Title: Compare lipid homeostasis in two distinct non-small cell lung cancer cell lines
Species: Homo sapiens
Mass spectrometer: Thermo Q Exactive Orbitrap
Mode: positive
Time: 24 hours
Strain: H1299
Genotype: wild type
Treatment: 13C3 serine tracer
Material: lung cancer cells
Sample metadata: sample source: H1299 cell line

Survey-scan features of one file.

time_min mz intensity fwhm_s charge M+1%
18.48 575.5033 5.9e5 15 1 36
18.48 852.8019 5.2e5 24 - -
18.48 872.7734 3.0e5 17 - -
18.48 1135.8287 2.1e5 250 - -
18.49 1431.0158 6.2e5 15 1 45
18.49 1116.9790 5.6e5 293 - -
18.49 603.5347 5.6e5 15 1 43
18.49 1118.9821 2.9e5 244 - -
18.49 941.8732 1.5e5 46 - -
18.50 1447.0390 2.4e5 15 1 95
18.52 1430.0125 7.2e5 15 - -
18.52 1154.8572 5.7e5 281 - -
18.52 1451.9939 5.0e5 15 1 81
18.52 918.8487 3.1e5 41 - -
18.52 916.8334 1.8e5 39 - -
18.53 894.7551 1.1e6 14 1 66
18.53 1057.8694 9.9e5 282 - -
18.53 959.8838 7.1e5 55 - -
18.53 841.6683 2.3e5 16 1 57
18.53 549.4877 1.5e5 53 - -
18.57 1152.8554 9.0e5 281 - -
18.57 1278.9600 3.8e5 245 - -
18.57 960.8871 2.6e5 55 - -
18.58 1236.9857 5.1e5 282 - -
18.58 1238.9881 3.8e5 245 - -
18.58 853.8053 3.2e5 24 - -
18.58 844.7390 3.2e5 15 1 65
18.58 1280.9625 2.7e5 277 1 56
18.58 1261.0765 2.7e5 269 1 109
18.58 1297.9546 2.2e5 244 - -
18.59 1076.8986 3.1e5 259 - -
18.59 1096.8906 2.0e5 245 - -
18.60 940.8701 2.1e5 59 - -
18.62 577.5193 2.3e5 17 1 45
18.62 606.6184 2.9e5 14 1 45
18.62 1296.9526 2.0e5 246 - -
18.64 1075.8982 5.7e5 280 - -
18.64 589.5918 2.6e5 13 - -
18.75 664.6028 2.0e5 15 1 60
18.76 896.7712 5.2e5 14 1 62
18.81 738.7335 1.5e5 11 1 65
18.86 1456.0285 6.4e5 12 1 81
18.86 601.5191 4.9e5 15 - -
18.86 1478.0100 4.2e5 12 1 87
18.86 899.7744 2.8e5 14 - -
18.86 1473.0551 2.4e5 13 1 89
18.86 772.6971 1.7e5 25 - -
18.89 602.5225 1.9e5 17 - -
18.91 824.7707 1.0e6 20 1 56
18.91 898.7713 5.4e5 14 - -
18.94 826.7772 1.8e5 20 - -
18.98 782.7237 1.2e6 14 1 48
19.03 898.7887 2.0e5 16 - -
19.10 851.7102 9.5e5 21 1 57
19.10 920.7710 6.4e5 19 1 65
19.10 1095.8905 5.2e5 244 - -
19.10 1202.3364 2.9e5 8 - -
19.10 891.8122 2.7e5 33 - -
19.11 849.7645 3.3e5 20 1 17
19.12 1203.3369 3.5e5 9 1 97
19.14 747.6757 2.9e5 20 - -
19.15 744.6657 6.8e5 20 1 64
19.15 922.7774 1.6e5 18 - -
19.18 871.7585 3.6e5 17 1 33
19.20 748.6790 1.8e5 21 - -
19.21 1094.8906 1.1e6 244 - -
19.21 870.7552 5.7e5 17 - -
19.21 888.8023 2.6e5 40 1 70
19.30 639.6285 2.2e5 10 - -
19.32 621.6179 1.9e5 9 - -
19.34 1058.8718 8.9e5 246 - -
19.34 1406.0126 1.4e5 12 1 81
19.35 712.6451 7.1e5 12 1 48
19.35 577.5190 2.5e5 20 1 42
19.36 951.8037 1.7e5 26 1 39
19.40 887.6892 2.6e5 9 1 68
19.41 950.8004 2.5e5 28 - -
19.43 902.7575 2.1e5 19 - -
19.43 1134.8629 1.5e5 245 - -
19.44 797.7429 1.6e5 32 - -
19.44 612.5925 6.5e5 8 1 41
19.45 647.6336 5.3e5 9 1 42
19.45 698.6657 2.8e5 12 1 49
19.46 665.6443 1.1e6 9 1 50
19.46 687.6262 2.9e5 9 - -
19.47 796.7394 2.7e5 30 - -
19.48 663.6286 2.2e5 8 - -
19.50 619.5423 3.4e5 14 1 48
19.51 1077.8984 1.6e5 230 - -
19.51 924.7866 7.4e5 20 1 60
19.51 719.5737 6.0e5 13 1 57
19.52 1279.9622 4.2e5 282 - -
19.52 890.8540 1.9e5 35 1 74
19.52 843.7805 1.6e5 14 - -
19.55 834.6994 3.8e5 15 1 60
19.56 812.7652 1.1e6 13 - -
19.56 1014.9432 1.5e5 29 1 61
19.57 540.5034 4.4e5 13 1 34
19.58 724.6814 7.6e5 10 1 48
19.58 957.8678 1.6e5 21 - -
19.60 854.7984 3.2e5 16 1 63
19.60 867.8428 2.7e5 15 - -
19.61 878.8176 8.1e5 22 1 60
19.61 689.6442 3.1e5 10 1 51
19.61 729.6368 2.2e5 12 1 56
19.62 850.7862 1.0e6 16 1 63
19.62 928.7734 3.2e5 22 1 65
19.62 956.8645 2.0e5 25 - -
19.62 877.8771 1.5e5 16 1 65
19.63 853.7959 4.0e5 15 - -
19.63 861.8230 2.8e5 17 - -
19.63 873.8630 2.2e5 14 1 79
19.63 834.7542 1.7e5 18 1 58
19.64 808.7400 1.2e6 20 1 57
19.64 863.8296 3.5e5 15 1 71
19.64 869.8500 2.2e5 15 1 82
19.64 859.8166 2.0e5 14 - -
19.64 868.8464 1.6e5 17 - -
19.64 752.7495 1.6e5 9 1 50
19.65 862.8267 2.4e5 14 - -
19.65 860.8197 2.0e5 14 - -
19.65 880.8254 1.6e5 20 1 40
19.89 524.7719 1.8e5 10 1 3
19.90 760.5902 1.6e5 6 1 43
